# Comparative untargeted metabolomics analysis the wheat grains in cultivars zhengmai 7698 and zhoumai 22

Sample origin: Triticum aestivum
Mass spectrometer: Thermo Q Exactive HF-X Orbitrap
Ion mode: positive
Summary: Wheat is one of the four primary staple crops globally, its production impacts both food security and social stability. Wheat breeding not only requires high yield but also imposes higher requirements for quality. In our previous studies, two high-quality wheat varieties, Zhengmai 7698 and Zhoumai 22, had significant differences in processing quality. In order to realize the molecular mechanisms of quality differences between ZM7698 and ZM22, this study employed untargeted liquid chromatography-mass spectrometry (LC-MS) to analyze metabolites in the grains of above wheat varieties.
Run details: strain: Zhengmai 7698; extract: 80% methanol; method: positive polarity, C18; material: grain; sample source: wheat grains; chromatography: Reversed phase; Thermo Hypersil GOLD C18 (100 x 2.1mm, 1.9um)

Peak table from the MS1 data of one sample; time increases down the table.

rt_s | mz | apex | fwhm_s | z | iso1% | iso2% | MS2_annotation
498 | 377.3411 | 9.3e7 | 17 | 1 | 28 | 4 | C25H45O2+
498 | 149.0120 | 1.2e8 | 10 | - | - | - |
499 | 321.2396 | 2.7e8 | 5 | 1 | 21 | 2 | C18H34NaO3+
499 | 319.2241 | 9.7e7 | 9 | 1 | 20 | 2 |
499 | 343.2218 | 6.1e7 | 5 | 1 | 19 | 2 |
499 | 348.2871 | 4.1e7 | 11 | 1 | 21 | - |
502 | 116.9860 | 6.5e7 | 4 | - | - | - |
506 | 116.9860 | 6.6e7 | 45 | - | - | - |
507 | 485.1120 | 8.1e7 | 4 | 1 | 39 | 22 |
508 | 358.3675 | 6.1e7 | 5 | 1 | 23 | 3 | C22H48NO2+
509 | 701.3711 | 2.4e8 | 5 | 1 | 36 | 9 |
510 | 274.2137 | 2.8e8 | 11 | 1 | 18 | 1 |
510 | 537.3029 | 8.1e7 | 5 | 1 | 31 | 6 |
510 | 252.2320 | 6.9e7 | 11 | 1 | 19 | 2 |
514 | 314.3415 | 5.0e7 | 4 | 1 | 21 | 2 |
514 | 149.0120 | 1.1e8 | 7 | - | - | - |
515 | 226.9514 | 2.9e7 | 116 | - | - | - |
518 | 270.3153 | 1.3e8 | 4 | 1 | 18 | 2 | C18H40N+
518 | 490.2901 | 3.4e7 | 5 | 1 | 26 | 5 |
519 | 540.3056 | 2.1e8 | 5 | 1 | 29 | 5 | C26H48NNaO7P+
519 | 518.3238 | 1.6e8 | 5 | 1 | 30 | 6 |
520 | 359.1717 | 5.1e7 | 5 | 2 | 36 | - |
521 | 701.3709 | 8.9e8 | 5 | 1 | 37 | 10 |
522 | 228.2320 | 7.7e8 | 5 | 1 | 17 | 1 |
522 | 250.2138 | 5.3e8 | 5 | 1 | 16 | 1 |
523 | 286.3102 | 4.3e7 | 5 | 1 | 20 | - | C18H40NO+
524 | 149.0120 | 9.9e7 | 10 | - | - | - |
525 | 262.2140 | 6.2e7 | 5 | 1 | 17 | - |
525 | 240.2321 | 3.9e7 | 5 | 1 | 16 | - |
525 | 500.2743 | 6.9e7 | 5 | 1 | 26 | 4 |
525 | 627.3345 | 4.8e7 | 6 | 1 | 33 | 8 | C30H52NaO12+
525 | 478.2925 | 4.1e7 | 5 | 1 | 25 | 5 |
525 | 337.2734 | 2.9e7 | 7 | 1 | 24 | - | C21H37O3+
528 | 937.5848 | 4.5e7 | 23 | 1 | 58 | 20 |
528 | 321.2398 | 4.0e7 | 4 | 1 | 19 | - |
529 | 539.3185 | 2.5e8 | 5 | 1 | 30 | 6 |
530 | 447.2866 | 3.2e7 | 5 | 1 | 29 | - |
531 | 278.2476 | 1.6e8 | 8 | 1 | 20 | 2 | C18H32NO+
532 | 261.2212 | 4.0e7 | 9 | 1 | 23 | - |
532 | 300.2293 | 6.9e8 | 9 | 1 | 21 | 2 |
535 | 325.2344 | 5.5e8 | 5 | 1 | 19 | 2 |
536 | 276.2294 | 2.1e9 | 9 | 1 | 19 | 2 |
536 | 254.2474 | 1.2e9 | 9 | 1 | 18 | 1 | C16H32NO+
536 | 338.1999 | 7.3e7 | 9 | 1 | 20 | 2 |
536 | 237.2212 | 5.4e7 | 9 | 1 | 17 | - |
536 | 529.4700 | 3.3e7 | 5 | 1 | 39 | - | C32H62N2NaO2+
536 | 507.4881 | 3.0e7 | 3 | 1 | 27 | - | C32H63N2O2+
536 | 219.2106 | 2.9e7 | 9 | 1 | 23 | - |
536 | 375.2502 | 1.4e8 | 4 | 1 | 23 | 2 |
536 | 277.2143 | 3.0e7 | 5 | 1 | 17 | - |
537 | 542.3210 | 5.0e8 | 5 | 1 | 29 | 5 |
537 | 520.3392 | 3.9e8 | 5 | 1 | 28 | 5 | LPC 18:2, C26H50NO7P [M+H]+
537 | 610.3087 | 3.9e7 | 5 | 1 | 33 | 6 |
537 | 279.6469 | 2.8e7 | 5 | 2 | 32 | - |
538 | 500.2741 | 3.8e8 | 5 | 1 | 26 | 5 |
538 | 478.2923 | 2.9e8 | 5 | 1 | 25 | 4 |
538 | 522.2564 | 8.0e7 | 5 | 1 | 26 | 5 |
538 | 457.2321 | 3.1e7 | 5 | 1 | 27 | - | C21H39NaO7P+
538 | 184.0733 | 2.7e7 | 7 | - | - | - |
538 | 629.4018 | 3.5e7 | 6 | 1 | 45 | 9 |
539 | 807.5689 | 1.3e8 | 39 | - | - | - |
539 | 337.2733 | 4.2e7 | 8 | 1 | 25 | - |
540 | 539.3181 | 1.0e9 | 5 | 1 | 31 | 6 |
540 | 263.2367 | 3.1e7 | 5 | 1 | 21 | 7 |
540 | 677.3709 | 1.4e8 | 5 | 1 | 37 | 8 |
540 | 278.1454 | 2.7e7 | 5 | 2 | 36 | - |
545 | 808.5725 | 3.6e7 | 39 | - | - | - |
545 | 410.7614 | 3.6e7 | 22 | 2 | 49 | - |
547 | 504.3056 | 4.1e7 | 5 | 1 | 27 | - |
548 | 872.5378 | 8.6e7 | 15 | 1 | 50 | - |
548 | 482.3237 | 3.0e7 | 5 | 1 | 23 | - |
548 | 804.5503 | 7.2e8 | 23 | 1 | 49 | - |
548 | 806.5645 | 3.0e8 | 37 | - | - | - |
549 | 346.2713 | 2.5e8 | 5 | 1 | 21 | 2 |
549 | 242.2477 | 1.6e8 | 5 | 1 | 17 | 1 |
549 | 264.2297 | 8.1e7 | 4 | 1 | 16 | - |
549 | 324.2895 | 7.7e7 | 4 | 1 | 21 | - | C20H38NO2+
550 | 1323.8830 | 3.6e7 | 4 | 1 | 79 | 71 |
550 | 542.3207 | 2.7e9 | 5 | 1 | 29 | 5 |
550 | 610.3086 | 1.5e8 | 6 | 1 | 33 | 7 |
550 | 279.6468 | 1.0e8 | 6 | 2 | 32 | - |
550 | 1061.6532 | 9.5e7 | 3 | 1 | 63 | 18 |
550 | 550.3037 | 3.0e7 | 5 | 2 | 47 | - |
551 | 520.3390 | 2.3e9 | 6 | 1 | 30 | 5 |
551 | 483.2478 | 1.7e8 | 6 | 1 | 28 | 5 |
551 | 1039.6712 | 9.8e7 | 5 | 1 | 56 | 17 |
551 | 539.8145 | 4.1e7 | 4 | - | - | - |
551 | 604.2917 | 3.8e7 | 8 | - | - | - |
552 | 1301.9014 | 8.6e7 | 6 | 1 | 77 | 68 |
552 | 559.1308 | 2.8e7 | 5 | 1 | 46 | 37 |
553 | 419.2747 | 3.1e7 | 6 | 2 | 56 | - |
553 | 116.9861 | 3.0e7 | 7 | - | - | - |
553 | 703.3866 | 2.9e7 | 5 | 1 | 34 | - |
556 | 302.2878 | 2.7e7 | 6 | - | - | - |
558 | 581.5013 | 1.2e8 | 13 | 1 | 44 | 9 | C36H66N2NaO2+
558 | 377.2660 | 1.5e8 | 4 | 1 | 25 | 3 |
558 | 280.2779 | 3.2e7 | 5 | - | - | - |
558 | 142.1226 | 2.9e7 | 5 | - | - | - |
559 | 476.2746 | 7.7e7 | 4 | 1 | 22 | - | LPE 16:0, C21H44NO7P [M+Na]+
559 | 454.2925 | 6.6e7 | 5 | 1 | 25 | - | LPE 16:0, C21H44NO7P [M+H]+
559 | 302.2653 | 1.0e8 | 12 | 1 | 20 | - |
559 | 280.2814 | 5.1e7 | 11 | - | - | - |
559 | 578.4927 | 3.3e7 | 8 | - | - | - |
559 | 302.2004 | 3.1e7 | 4 | - | - | - |
559 | 439.3665 | 2.8e7 | 10 | 2 | 38 | - |
560 | 264.2401 | 2.8e8 | 11 | 1 | 11 | - |
560 | 170.1540 | 4.6e7 | 11 | 1 | 13 | - |
560 | 156.1383 | 4.4e7 | 11 | - | - | - |
560 | 142.1226 | 3.3e7 | 6 | 1 | 14 | - |
560 | 184.0734 | 2.9e7 | 12 | - | - | - |
560 | 163.1481 | 2.7e7 | 11 | - | - | - |
560 | 245.2263 | 3.9e8 | 11 | 1 | 20 | 2 | C18H29+
560 | 496.3394 | 1.7e8 | 6 | 1 | 30 | 5 | LPC 16:0, C24H50NO7P [M+H]+
560 | 198.1853 | 7.6e7 | 12 | 1 | 15 | - |
560 | 299.2369 | 5.8e7 | 11 | 1 | 17 | - |
560 | 224.2009 | 3.8e7 | 12 | - | - | - |
560 | 175.1482 | 3.1e7 | 11 | - | - | - |
560 | 559.5192 | 6.6e8 | 9 | 1 | 41 | 8 | C36H67N2O2+
560 | 518.3215 | 1.5e8 | 6 | 1 | 26 | - | C24H50NNaO7P+
560 | 161.1325 | 3.2e7 | 6 | - | - | - |
560 | 109.1014 | 3.1e7 | 7 | - | - | - |
560 | 643.4716 | 2.8e7 | 11 | - | - | - |
561 | 302.2450 | 1.2e10 | 14 | 1 | 21 | - |
561 | 280.2632 | 5.5e9 | 12 | 1 | 20 | 2 | C18H34NO+
561 | 263.2366 | 1.4e9 | 12 | - | - | - | C18H31O+
561 | 515.3190 | 5.5e7 | 4 | 1 | 24 | - |
561 | 438.8648 | 4.7e7 | 9 | - | - | - |
561 | 210.1853 | 3.4e7 | 12 | - | - | - |
561 | 212.2010 | 3.3e7 | 11 | - | - | - |
561 | 575.5028 | 3.5e7 | 22 | 1 | 38 | - | C37H68O5 [M+H-H2O]+
561 | 149.1325 | 2.7e7 | 11 | - | - | - |
562 | 364.2156 | 2.0e8 | 14 | 1 | 23 | - |
562 | 370.2328 | 5.6e7 | 14 | 1 | 21 | - |
562 | 128.1071 | 2.8e7 | 5 | - | - | - |
562 | 717.5251 | 2.8e7 | 20 | - | - | - |
562 | 299.7384 | 2.7e7 | 11 | - | - | - |
562 | 304.2520 | 2.3e8 | 14 | - | - | - |
562 | 184.1697 | 6.1e7 | 11 | - | - | - |
562 | 531.2691 | 5.1e7 | 6 | 1 | 25 | - |
562 | 280.2777 | 2.8e7 | 5 | - | - | - |
563 | 553.2511 | 3.6e7 | 6 | 1 | 29 | - |
563 | 302.2611 | 7.8e7 | 13 | - | - | - |
563 | 302.2008 | 2.7e7 | 2 | - | - | - |
563 | 268.2633 | 1.0e8 | 8 | 1 | 19 | - |
563 | 716.5218 | 6.3e7 | 22 | - | - | - | PE 34:2, C39H74NO8P [M+H]+
565 | 116.9861 | 3.5e7 | 5 | - | - | - |
567 | 738.5038 | 4.6e7 | 27 | 1 | 45 | - | C39H74NO8P [M+Na]+
567 | 585.4121 | 3.7e7 | 11 | - | - | - |
568 | 377.2655 | 2.3e9 | 5 | 1 | 24 | 3 |
568 | 782.5684 | 8.9e8 | 53 | 1 | 48 | - |
568 | 323.1955 | 1.2e8 | 5 | 1 | 19 | 2 |
568 | 337.2733 | 6.2e7 | 7 | 1 | 23 | - | C21H37O3+
568 | 355.2839 | 5.4e7 | 5 | 1 | 26 | - | C21H39O4+
568 | 439.2365 | 3.5e7 | 5 | 1 | 26 | - |
568 | 290.2452 | 9.5e7 | 10 | - | - | - |
568 | 799.5323 | 5.4e7 | 19 | 1 | 54 | - |
571 | 116.9860 | 4.2e7 | 5 | - | - | - |
571 | 502.2899 | 2.8e7 | 5 | 1 | 26 | - |
572 | 149.0121 | 7.3e7 | 13 | 1 | 3 | - |
573 | 544.3369 | 8.5e7 | 5 | 1 | 30 | 5 |
573 | 522.3550 | 6.5e7 | 5 | 1 | 35 | 6 | LPC 18:1, C26H52NO7P [M+H]+
573 | 541.3341 | 4.4e7 | 4 | 1 | 22 | - |
574 | 518.3210 | 1.8e9 | 5 | 1 | 27 | 5 |
574 | 459.2477 | 1.4e8 | 4 | 1 | 22 | 4 |
574 | 586.3087 | 1.1e8 | 5 | 1 | 28 | 5 |
574 | 267.6469 | 2.7e7 | 4 | 2 | 29 | - |
575 | 1277.9011 | 5.2e7 | 5 | 1 | 82 | 69 |
575 | 580.2916 | 3.2e7 | 5 | 1 | 26 | - |
575 | 496.3390 | 2.1e9 | 6 | 1 | 27 | 4 |
575 | 991.6717 | 6.5e7 | 4 | 1 | 53 | 17 | C48H101N2O14P2+
576 | 395.2749 | 2.8e7 | 5 | 2 | 47 | - |
577 | 278.2452 | 5.5e9 | 7 | 1 | 18 | - |
577 | 533.5012 | 5.3e8 | 6 | 1 | 36 | 5 | C32H66N2NaO2+
577 | 340.2158 | 8.8e7 | 7 | - | - | - |
577 | 257.2596 | 3.9e7 | 4 | - | - | - |
577 | 595.4716 | 3.0e7 | 6 | 1 | 36 | - |
578 | 256.2631 | 1.4e10 | 5 | 1 | 18 | 2 |
578 | 511.5193 | 8.3e8 | 4 | 1 | 36 | 7 | C32H67N2O2+
579 | 372.2419 | 3.7e7 | 9 | - | - | - |
581 | 774.5638 | 4.2e7 | 14 | 1 | 49 | 14 | C42H81NO9P+
582 | 784.5824 | 4.1e8 | 59 | 1 | 43 | 13 |
582 | 617.5135 | 1.4e8 | 16 | 1 | 41 | - |
582 | 760.5842 | 7.6e7 | 84 | 1 | 47 | 11 | PC 34:1, C42H82NO8P [M+H]+
583 | 963.6008 | 8.6e8 | 8 | 1 | 57 | 19 |
583 | 758.5689 | 4.6e7 | 11 | 1 | 44 | - | PC 34:2, C42H80NO8P [M+H]+
583 | 116.9861 | 4.0e7 | 6 | - | - | - |
583 | 599.5030 | 3.2e7 | 18 | 1 | 45 | - |
584 | 804.5507 | 2.3e8 | 7 | - | - | - |
584 | 806.5649 | 1.1e8 | 7 | 1 | 42 | 12 |
585 | 348.2871 | 6.5e7 | 4 | 1 | 23 | - |
585 | 226.9515 | 3.9e7 | 11 | - | - | - |
585 | 469.3651 | 4.4e7 | 6 | 1 | 33 | 5 |
586 | 415.2365 | 5.8e7 | 3 | 1 | 19 | - |
586 | 421.2535 | 4.3e7 | 4 | 1 | 25 | - |
587 | 313.2736 | 1.3e8 | 6 | - | - | - | C19H37O3+
587 | 544.3371 | 9.3e7 | 8 | 1 | 27 | - | LPC 18:1, C26H52NO7P [M+Na]+
587 | 331.2841 | 5.2e7 | 5 | - | - | - |
587 | 353.2656 | 4.2e9 | 5 | 1 | 22 | 3 |
589 | 522.3552 | 4.3e8 | 6 | 1 | 28 | 6 |
589 | 634.5377 | 1.3e8 | 6 | 1 | 42 | 10 |
589 | 466.3909 | 4.5e7 | 4 | 2 | 46 | - |
589 | 314.2770 | 3.1e7 | 8 | - | - | - |
589 | 184.1697 | 9.4e7 | 10 | 1 | 15 | - |
589 | 135.1168 | 6.0e7 | 4 | - | - | - |
589 | 142.1226 | 5.9e7 | 10 | - | - | - |
589 | 128.1070 | 4.8e7 | 4 | - | - | - |
590 | 226.2165 | 1.6e8 | 10 | 1 | 17 | - |
590 | 198.1853 | 1.2e8 | 10 | 1 | 14 | - |
590 | 240.2322 | 1.1e8 | 11 | - | - | - |
590 | 582.5240 | 8.1e7 | 9 | 2 | 81 | - |
590 | 170.1539 | 7.8e7 | 10 | 1 | 17 | - |
590 | 441.8883 | 6.2e7 | 9 | 1 | 23 | - |
590 | 240.2685 | 4.2e7 | 9 | 1 | 25 | - |
590 | 163.1481 | 4.0e7 | 10 | - | - | - |
590 | 282.2788 | 2.1e10 | 11 | 1 | 20 | 2 |
590 | 304.2607 | 1.6e10 | 14 | 1 | 21 | 2 |
590 | 563.5502 | 4.5e9 | 9 | 1 | 41 | 8 | C36H71N2O2+
590 | 265.2524 | 1.2e9 | 10 | 1 | 21 | - | C18H33O+
590 | 247.2419 | 5.6e8 | 10 | 1 | 19 | 2 | C18H31+
590 | 212.2009 | 1.5e8 | 10 | 1 | 14 | - |
590 | 156.1383 | 6.8e7 | 10 | - | - | - |
590 | 149.1325 | 5.3e7 | 10 | 1 | 16 | - |
590 | 121.1013 | 4.4e7 | 8 | 1 | 15 | - |
590 | 177.1638 | 3.5e7 | 10 | - | - | - |
590 | 221.5907 | 3.0e7 | 5 | - | - | - |
590 | 109.1014 | 2.8e7 | 10 | - | - | - |
590 | 585.5323 | 7.2e8 | 12 | 1 | 38 | 8 | C36H70N2NaO2+
590 | 114.0915 | 3.9e7 | 4 | - | - | - |
591 | 442.3900 | 3.4e7 | 9 | - | - | - |
591 | 566.5607 | 5.1e7 | 10 | - | - | - |
591 | 191.1794 | 3.1e7 | 10 | - | - | - |
592 | 282.3183 | 5.1e7 | 4 | 1 | 18 | - |
592 | 723.1595 | 2.8e7 | 8 | 2 | 125 | - |
592 | 282.2551 | 9.4e7 | 6 | - | - | - |
592 | 282.3080 | 6.3e7 | 6 | - | - | - |
592 | 264.2687 | 3.4e7 | 9 | 1 | 28 | - |
592 | 283.2672 | 3.2e7 | 7 | - | - | - |
592 | 563.5087 | 2.8e7 | 9 | - | - | - |
592 | 114.0916 | 3.7e7 | 6 | - | - | - |
592 | 304.1648 | 2.9e7 | 10 | - | - | - |
593 | 282.2390 | 5.0e7 | 2 | 1 | 21 | - |
593 | 282.3130 | 4.7e7 | 2 | - | - | - |
593 | 304.2162 | 3.8e7 | 2 | 1 | 19 | - |
593 | 282.1881 | 3.5e7 | 7 | 3 | 31 | - |
593 | 304.2989 | 3.5e7 | 2 | 1 | 19 | - |
594 | 282.2934 | 1.0e8 | 10 | - | - | - |
594 | 304.2770 | 8.0e7 | 12 | - | - | - |
594 | 507.2692 | 4.4e7 | 6 | - | - | - | C22H45NaO9P+
594 | 135.1168 | 4.1e7 | 5 | - | - | - |
595 | 301.2525 | 4.6e7 | 11 | - | - | - |
595 | 304.3055 | 3.9e7 | 3 | - | - | - |
595 | 282.2442 | 6.4e7 | 8 | 1 | 16 | - |
595 | 282.3188 | 4.7e7 | 3 | - | - | - |
595 | 304.2221 | 4.6e7 | 3 | 1 | 18 | - |
595 | 647.5032 | 3.0e7 | 12 | 1 | 40 | - |
595 | 397.2922 | 6.1e7 | 6 | 1 | 26 | - |
595 | 304.2929 | 4.7e7 | 3 | 1 | 17 | - |
596 | 372.2484 | 4.6e7 | 8 | - | - | - |
596 | 304.3597 | 3.5e7 | 6 | - | - | - |
596 | 366.2314 | 1.2e8 | 9 | - | - | - |
599 | 600.4658 | 5.1e7 | 4 | 1 | 45 | - |
600 | 325.2110 | 7.9e8 | 6 | 1 | 20 | 2 |
600 | 627.4332 | 7.1e7 | 5 | 1 | 36 | 11 |
600 | 319.1943 | 6.6e7 | 6 | 1 | 19 | - |
601 | 351.2205 | 8.7e7 | 6 | 1 | 21 | 3 |
601 | 393.1985 | 5.7e7 | 7 | 1 | 21 | 3 |
602 | 379.2815 | 3.8e8 | 5 | 1 | 24 | 3 |
602 | 591.4953 | 3.3e7 | 12 | 1 | 43 | - |
602 | 465.2974 | 2.7e7 | 5 | 1 | 31 | - |
602 | 461.1861 | 3.9e7 | 8 | 1 | 24 | - |
602 | 302.2455 | 2.7e7 | 28 | 1 | 20 | - |
603 | 777.5484 | 1.0e8 | 15 | - | - | - |
604 | 270.2790 | 1.3e8 | 5 | 1 | 19 | - | C17H36NO+
605 | 292.2610 | 1.1e8 | 5 | 1 | 18 | 2 |
606 | 778.5520 | 5.4e7 | 15 | 1 | 31 | - |
607 | 559.5169 | 3.5e8 | 16 | 1 | 38 | 7 |
607 | 537.5352 | 5.8e7 | 17 | 1 | 35 | 8 | C34H69N2O2+
607 | 116.9861 | 3.7e7 | 29 | - | - | - |
609 | 308.2946 | 8.9e7 | 9 | 1 | 22 | 2 |
610 | 330.2764 | 4.2e8 | 9 | 1 | 22 | 3 |
611 | 323.2555 | 2.2e8 | 5 | 1 | 20 | 2 |
611 | 959.5698 | 5.2e7 | 8 | 1 | 56 | 20 |
612 | 149.0121 | 6.6e7 | 38 | 1 | 4 | - |
613 | 599.4280 | 2.1e8 | 9 | 1 | 39 | - |
614 | 367.2817 | 1.3e8 | 5 | 1 | 21 | 3 |
616 | 318.2766 | 1.1e8 | 8 | 1 | 23 | 2 |
619 | 523.3603 | 5.5e7 | 7 | 1 | 30 | - |
620 | 447.3232 | 3.2e7 | 9 | 1 | 30 | - |
622 | 615.4950 | 1.5e9 | 10 | 1 | 42 | 9 |
622 | 808.5816 | 2.4e8 | 6 | 1 | 47 | 13 |
622 | 804.5506 | 1.6e8 | 6 | 1 | 48 | - |
622 | 806.5650 | 9.6e7 | 6 | 1 | 46 | - |
622 | 643.5268 | 5.9e7 | 19 | 1 | 49 | 11 |
622 | 653.4750 | 2.8e7 | 10 | 1 | 43 | - |
622 | 689.4955 | 2.8e7 | 6 | 1 | 43 | 13 |
622 | 786.5998 | 3.1e8 | 17 | 1 | 46 | 13 | PC 36:2, C44H84NO8P [M+H]+
622 | 301.2111 | 2.3e8 | 5 | 1 | 18 | 2 |
622 | 369.1986 | 7.1e7 | 6 | 1 | 19 | - |
622 | 579.4333 | 3.7e7 | 5 | 1 | 38 | 8 |
623 | 575.5031 | 1.5e8 | 10 | 1 | 40 | - | C37H67O4+
623 | 742.5377 | 7.4e7 | 16 | - | - | - | PE 36:3, C41H76NO8P [M+H]+
623 | 359.2466 | 6.5e7 | 6 | 1 | 20 | - |
623 | 327.2204 | 6.0e7 | 6 | 1 | 19 | - |
623 | 296.2947 | 5.5e7 | 12 | - | - | - | C19H38NO+
623 | 437.1857 | 4.4e7 | 8 | 1 | 21 | - |
624 | 631.4911 | 9.4e7 | 15 | 1 | 41 | 9 |
626 | 764.5196 | 4.9e7 | 17 | - | - | - | C41H76NO8P [M+Na]+
626 | 743.5410 | 3.4e7 | 16 | - | - | - |
626 | 601.5188 | 3.1e7 | 15 | 1 | 46 | - | C39H69O4+
626 | 449.3386 | 1.8e8 | 9 | 1 | 33 | 6 |
627 | 427.3568 | 8.0e7 | 5 | 1 | 31 | 5 | C29H47O2+
627 | 871.5842 | 4.6e7 | 4 | 1 | 56 | 19 | C56H80NaO6+
627 | 447.2862 | 1.6e9 | 6 | 1 | 31 | 5 |
627 | 425.3046 | 1.8e8 | 5 | 1 | 30 | 5 |
627 | 167.0703 | 2.9e7 | 5 | 1 | 10 | - |
628 | 116.9861 | 3.1e7 | 6 | - | - | - |
630 | 368.2472 | 3.8e7 | 5 | 1 | 20 | - |
630 | 284.2945 | 4.7e9 | 5 | 1 | 21 | 2 |
630 | 306.2764 | 3.9e9 | 6 | 1 | 21 | 2 |
630 | 589.5638 | 3.0e8 | 5 | 1 | 41 | 8 |
630 | 567.5819 | 2.5e8 | 5 | 1 | 40 | 7 |
630 | 465.3337 | 3.8e7 | 6 | 1 | 33 | - |
631 | 707.1686 | 2.8e7 | 5 | - | - | - |
634 | 413.2658 | 3.3e8 | 5 | 1 | 27 | 4 |
634 | 613.4800 | 7.9e7 | 18 | 1 | 40 | - |
634 | 524.3709 | 5.8e7 | 7 | 1 | 31 | 6 |
634 | 546.3528 | 5.3e7 | 6 | 1 | 29 | 5 |
635 | 327.2268 | 2.5e8 | 5 | 1 | 19 | 2 |
635 | 941.6167 | 6.5e7 | 11 | 1 | 55 | 18 |
635 | 395.2143 | 5.1e7 | 5 | 1 | 22 | - |
635 | 353.2362 | 4.4e7 | 5 | 1 | 20 | - |
635 | 463.2017 | 4.1e7 | 6 | 1 | 22 | - |
635 | 591.4958 | 5.9e7 | 12 | 1 | 39 | - |
636 | 435.3595 | 1.3e8 | 6 | 1 | 33 | 5 |
637 | 802.5350 | 2.2e8 | 7 | 1 | 49 | - | C44H78NNaO8P+
639 | 393.2971 | 4.1e8 | 13 | 1 | 25 | 3 |
639 | 443.2681 | 4.9e7 | 8 | 1 | 27 | - |
639 | 381.2969 | 8.3e9 | 6 | 1 | 25 | 3 |
639 | 780.5530 | 7.3e8 | 9 | 1 | 49 | - | PC 36:5, C44H78NO8P [M+H]+
639 | 341.3049 | 3.2e8 | 6 | 1 | 23 | 3 | C21H41O3+
639 | 359.3152 | 1.2e8 | 6 | 1 | 24 | 3 | MG 18:0, C21H42O4 [M+H]+
639 | 739.6053 | 1.1e8 | 5 | 1 | 43 | 12 |
639 | 449.2849 | 9.1e7 | 7 | 1 | 27 | 4 |
640 | 413.3775 | 1.3e8 | 10 | 1 | 31 | - |
641 | 690.6002 | 1.8e8 | 5 | 1 | 44 | 12 |
642 | 619.6130 | 1.0e9 | 5 | 1 | 47 | 10 |
642 | 254.2479 | 4.3e7 | 6 | 1 | 20 | - |
642 | 268.2634 | 3.7e7 | 5 | 1 | 14 | - |
642 | 212.2009 | 3.1e7 | 6 | - | - | - |
642 | 332.2919 | 6.9e9 | 8 | 1 | 23 | 3 |
642 | 310.3100 | 6.5e9 | 6 | 1 | 23 | 2 |
642 | 293.2837 | 3.6e8 | 6 | 1 | 22 | 2 |
642 | 275.2732 | 1.3e8 | 6 | 1 | 22 | 3 | C20H35+
642 | 240.2322 | 4.0e7 | 6 | 1 | 16 | - |
642 | 226.2166 | 3.8e7 | 6 | 1 | 18 | - |
642 | 641.5951 | 1.9e8 | 8 | 1 | 45 | 9 |
644 | 394.2626 | 3.7e7 | 9 | 1 | 28 | - |
644 | 400.2798 | 3.8e7 | 9 | 1 | 23 | - |
647 | 425.3234 | 8.4e7 | 6 | 1 | 25 | 3 |
648 | 601.4437 | 2.8e7 | 7 | 1 | 36 | 9 |
648 | 647.3634 | 3.6e7 | 7 | 1 | 43 | 10 |
650 | 738.5040 | 4.0e7 | 23 | 1 | 47 | - |
650 | 419.3281 | 2.8e7 | 6 | 1 | 30 | - |
651 | 435.2869 | 5.2e7 | 5 | 1 | 30 | 4 |
651 | 313.2735 | 4.2e7 | 12 | 1 | 23 | - | C19H37O3+
652 | 615.4952 | 1.3e9 | 10 | 1 | 41 | 9 |
653 | 449.3387 | 5.0e7 | 5 | 1 | 34 | - |
653 | 643.5270 | 4.4e7 | 12 | 1 | 43 | 11 |
653 | 584.5012 | 2.7e7 | 9 | 1 | 36 | - |
653 | 427.3568 | 2.7e7 | 6 | 1 | 35 | - |
654 | 613.4801 | 9.2e7 | 9 | 1 | 43 | - |
654 | 116.9861 | 2.7e7 | 18 | - | - | - |
656 | 803.5655 | 2.8e8 | 9 | 1 | 49 | 15 |
656 | 405.3725 | 8.4e7 | 7 | 1 | 30 | 4 | C27H49O2+
656 | 1277.9421 | 6.2e7 | 7 | 1 | 86 | 40 |
656 | 775.5324 | 3.9e7 | 8 | 1 | 50 | - |
656 | 226.9514 | 9.1e7 | 57 | 1 | 4 | - |
656 | 463.3179 | 7.9e7 | 5 | 1 | 33 | 6 |
656 | 647.4491 | 3.1e7 | 5 | 1 | 43 | 12 |
656 | 358.3078 | 2.8e7 | 5 | - | - | - |
658 | 685.4347 | 1.3e9 | 9 | 1 | 47 | 12 |
658 | 663.4530 | 5.0e8 | 9 | 1 | 46 | 11 | C42H64O4P+
658 | 607.3907 | 5.5e7 | 9 | 1 | 39 | 10 | C38H56O4P+
658 | 776.5793 | 4.3e7 | 7 | 1 | 45 | 14 |
658 | 629.4022 | 2.7e7 | 5 | 1 | 40 | - |
659 | 1347.8817 | 1.7e8 | 8 | 1 | 99 | 45 |
660 | 701.4087 | 4.7e7 | 9 | 1 | 45 | 16 |
660 | 762.5036 | 2.5e8 | 8 | 1 | 44 | 12 |
660 | 1301.9417 | 9.7e7 | 9 | 1 | 90 | 42 |
661 | 740.5217 | 7.1e8 | 8 | 1 | 46 | 12 | PE 36:4, C41H74NO8P [M+H]+
661 | 599.5028 | 3.4e8 | 9 | 1 | 43 | 10 |
661 | 784.4860 | 5.1e7 | 10 | 1 | 47 | 12 |
661 | 810.5992 | 3.2e7 | 20 | - | - | - |
661 | 788.6065 | 3.1e7 | 19 | 1 | 20 | - |
663 | 939.6005 | 7.9e8 | 9 | 1 | 55 | 18 |
664 | 639.4952 | 1.1e9 | 14 | 1 | 44 | - |
664 | 351.2866 | 5.1e7 | 5 | 1 | 25 | - |
664 | 979.5955 | 4.4e7 | 6 | 1 | 53 | 18 |
666 | 629.4748 | 3.2e7 | 12 | 1 | 42 | - |
666 | 797.5166 | 8.5e7 | 6 | 1 | 50 | 14 |
